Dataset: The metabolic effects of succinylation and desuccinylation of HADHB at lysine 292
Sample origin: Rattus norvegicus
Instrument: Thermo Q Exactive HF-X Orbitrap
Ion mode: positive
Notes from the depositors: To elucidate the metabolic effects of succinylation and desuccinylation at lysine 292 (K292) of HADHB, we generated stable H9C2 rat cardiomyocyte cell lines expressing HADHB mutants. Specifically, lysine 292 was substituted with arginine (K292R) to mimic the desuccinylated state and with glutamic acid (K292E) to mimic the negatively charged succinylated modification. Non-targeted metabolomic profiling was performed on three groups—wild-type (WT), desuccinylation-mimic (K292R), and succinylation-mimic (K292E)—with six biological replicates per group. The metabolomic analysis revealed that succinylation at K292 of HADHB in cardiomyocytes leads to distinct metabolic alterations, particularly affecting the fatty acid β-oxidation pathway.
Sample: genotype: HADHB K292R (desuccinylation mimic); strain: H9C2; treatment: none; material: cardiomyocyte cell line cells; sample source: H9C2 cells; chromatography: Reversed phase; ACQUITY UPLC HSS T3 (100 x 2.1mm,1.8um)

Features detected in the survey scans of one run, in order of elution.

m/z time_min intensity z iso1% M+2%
402.7563 0.72 2.4e6 - - -
510.7011 0.73 7.8e6 - - -
634.5895 0.73 7.8e6 - - -
228.0367 0.73 7.8e6 - - -
628.6150 0.73 7.7e6 - - -
666.5265 0.73 7.3e6 - - -
576.6314 0.73 6.9e6 - - -
352.8008 0.73 6.8e6 - - -
746.5238 0.73 6.6e6 - - -
590.6110 0.73 5.8e6 - - -
410.7580 0.73 5.6e6 - - -
750.5101 0.73 5.4e6 - - -
298.8190 0.73 5.3e6 - - -
706.5262 0.73 5.2e6 - - -
704.5354 0.73 5.2e6 - - -
238.8635 0.73 5.1e6 - - -
650.5665 0.73 4.6e6 - - -
764.4906 0.73 4.2e6 - - -
862.4340 0.73 4.0e6 - - -
534.7476 0.73 3.7e6 - - -
298.8361 0.73 3.2e6 - - -
502.6328 0.73 3.1e6 - - -
526.6768 0.73 2.9e6 - - -
710.6164 0.73 2.9e6 - - -
342.8203 0.73 2.7e6 - - -
752.5038 0.73 2.6e6 - - -
636.5870 0.73 2.4e6 - - -
240.8775 0.73 2.1e6 - - -
154.8806 0.74 7.9e6 - - -
386.7143 0.74 6.5e6 - - -
156.8773 0.74 6.3e6 - - -
564.5828 0.74 6.3e6 - - -
216.8337 0.74 6.1e6 - - -
508.6261 0.74 6.0e6 - - -
450.6663 0.74 6.0e6 - - -
648.5701 0.74 5.9e6 - - -
285.9965 0.74 5.3e6 - - -
544.6187 0.74 5.0e6 - - -
646.5751 0.74 4.9e6 - - -
566.5832 0.74 4.9e6 - - -
444.6721 0.74 4.8e6 - - -
610.5590 0.74 4.8e6 - - -
285.9030 0.74 4.2e6 - - -
662.5348 0.74 3.9e6 - - -
334.7483 0.74 3.8e6 - - -
468.7173 0.74 3.7e6 - - -
762.5010 0.74 3.4e6 - - -
114.8934 0.74 3.1e6 - - -
416.7326 0.74 3.1e6 - - -
276.7884 0.74 3.0e6 - - -
492.6930 0.74 2.5e6 - - -
766.4789 0.74 2.4e6 - - -
626.5348 0.74 2.4e6 - - -
100.9174 0.74 2.3e6 - - -
288.7684 0.74 2.2e6 - - -
452.6629 0.74 2.0e6 - - -
401.8216 0.74 1.6e6 - - -
610.6722 0.74 1.4e6 - - -
277.0624 0.76 7.2e6 - - -
176.0405 0.76 6.4e6 - - -
191.0407 0.76 5.9e6 - - -
392.7063 0.76 5.9e6 - - -
341.0285 0.76 5.4e6 - - -
356.7739 0.76 5.0e6 - - -
227.9442 0.76 4.9e6 - - -
345.8590 0.76 4.7e6 - - -
494.6491 0.76 4.6e6 - - -
354.7780 0.76 4.3e6 - - -
398.9874 0.76 4.2e6 - - -
329.9228 0.76 3.9e6 - - -
456.9445 0.76 3.9e6 - - -
378.7301 0.76 3.7e6 - - -
287.8993 0.76 3.7e6 - - -
221.9879 0.76 3.4e6 - - -
922.3923 0.76 3.4e6 - - -
682.5015 0.76 3.4e6 - - -
458.9424 0.76 3.1e6 - - -
299.0436 0.76 3.0e6 - - -
403.8174 0.76 2.9e6 - - -
445.8418 0.76 2.8e6 - - -
331.9205 0.76 2.7e6 - - -
400.9842 0.76 2.6e6 - - -
389.8798 0.76 2.6e6 - - -
387.8827 0.76 2.5e6 - - -
574.8580 0.76 2.4e6 - - -
868.4206 0.76 2.3e6 - - -
339.9022 0.76 2.3e6 - - -
240.8597 0.76 2.1e6 - - -
377.0066 0.76 2.1e6 - - -
229.9411 0.76 2.0e6 - - -
358.7732 0.76 1.8e6 - - -
397.8606 0.76 1.8e6 - - -
436.7373 0.77 7.9e6 - - -
378.7775 0.77 7.7e6 - - -
214.0061 0.77 7.4e6 - - -
782.4398 0.77 6.8e6 - - -
472.6946 0.77 6.4e6 - - -
274.8385 0.77 6.3e6 - - -
780.4485 0.77 6.2e6 - - -
320.8189 0.77 6.2e6 - - -
552.6060 0.77 6.0e6 - - -
784.4363 0.77 6.0e6 - - -
562.5860 0.77 6.0e6 - - -
518.6728 0.77 5.8e6 - - -
170.0422 0.77 5.8e6 - - -
436.6880 0.77 5.3e6 - - -
264.0146 0.77 5.0e6 - - -
622.5406 0.77 4.7e6 - - -
474.6920 0.77 4.6e6 - - -
864.4243 0.77 4.4e6 - - -
332.7973 0.77 4.4e6 - - -
624.5362 0.77 4.3e6 - - -
668.5166 0.77 4.3e6 - - -
620.5417 0.77 4.2e6 - - -
414.7346 0.77 3.9e6 - - -
334.7940 0.77 3.8e6 - - -
798.4124 0.77 3.8e6 - - -
796.4178 0.77 3.8e6 - - -
450.7120 0.77 3.6e6 - - -
392.7521 0.77 3.5e6 - - -
219.0269 0.77 3.3e6 - - -
552.6554 0.77 3.3e6 - - -
276.8364 0.77 3.2e6 - - -
550.6524 0.77 3.2e6 - - -
216.8810 0.77 3.2e6 - - -
249.9831 0.77 3.0e6 - - -
142.0475 0.77 2.9e6 - - -
510.6202 0.77 2.8e6 - - -
447.8396 0.77 2.8e6 - - -
568.5773 0.77 2.8e6 - - -
898.3628 0.77 2.6e6 - - -
800.4144 0.77 2.6e6 - - -
273.9626 0.77 2.5e6 - - -
337.9056 0.77 2.3e6 - - -
578.6795 0.77 2.1e6 - - -
279.9468 0.77 2.1e6 - - -
401.9124 0.77 1.8e6 - - -
452.7109 0.77 1.8e6 - - -
448.7156 0.77 1.8e6 - - -
391.9235 0.77 1.8e6 - - -
185.0420 0.77 1.6e6 - - -
136.0754 0.78 6.9e6 - - -
162.0760 0.78 6.3e6 - - -
175.1185 0.78 5.7e6 - - -
202.9033 0.78 5.0e6 - - -
613.1588 0.78 5.0e6 - - -
262.8601 0.78 3.7e6 - - -
842.4388 0.78 2.7e6 - - -
244.0796 0.78 2.6e6 - - -
343.8618 0.78 2.4e6 - - -
403.9097 0.78 1.9e6 - - -
257.9491 0.78 1.5e6 - - -
263.0047 0.79 6.9e6 - - -
160.0344 0.79 6.3e6 - - -
132.9870 0.79 5.8e6 - - -
431.9946 0.79 5.5e6 - - -
226.0451 0.79 4.3e6 - - -
231.9720 0.79 3.8e6 - - -
255.0004 0.79 3.8e6 - - -
635.1419 0.79 2.9e6 - - -
185.9614 0.79 2.2e6 - - -
520.6755 0.79 1.2e6 - - -
176.0663 0.81 7.4e6 - - -
123.9719 0.81 7.2e6 - - -
140.0681 0.81 3.3e6 - - -
241.0682 0.81 2.1e6 - - -
491.9503 0.81 2.1e6 - - -
420.8301 0.82 8.0e6 - - -
120.9663 0.82 7.3e6 - - -
183.1100 0.82 5.8e6 - - -
512.6950 0.82 5.4e6 - - -
173.0786 0.82 4.6e6 - - -
214.0244 0.82 4.1e6 - - -
120.0037 0.82 3.9e6 - - -
134.0190 0.82 3.8e6 - - -
654.6441 0.82 2.4e6 - - -
106.0459 0.82 2.3e6 - - -
80.9428 0.82 2.2e6 - - -
320.8840 0.82 1.5e6 - - -
362.8697 0.83 7.0e6 - - -
360.8724 0.83 6.9e6 - - -
418.8287 0.83 5.9e6 - - -
260.9289 0.83 5.4e6 - - -
326.9575 0.83 4.9e6 - - -
476.7888 0.83 4.4e6 - - -
192.9615 0.83 3.9e6 - - -
178.9247 0.83 3.6e6 - - -
202.9694 0.83 3.4e6 - - -
442.8750 0.83 3.4e6 - - -
480.7812 0.83 2.8e6 - - -
502.8274 0.83 2.8e6 - - -
328.9358 0.83 2.6e6 - - -
422.8234 0.83 2.4e6 - - -
560.7845 0.83 2.2e6 - - -
318.8875 0.83 2.0e6 - - -
326.8734 0.83 2.0e6 - - -
150.9772 0.83 1.8e6 - - -
262.9241 0.83 1.8e6 - - -
386.9134 0.83 1.7e6 - - -
774.5376 0.83 1.6e6 - - -
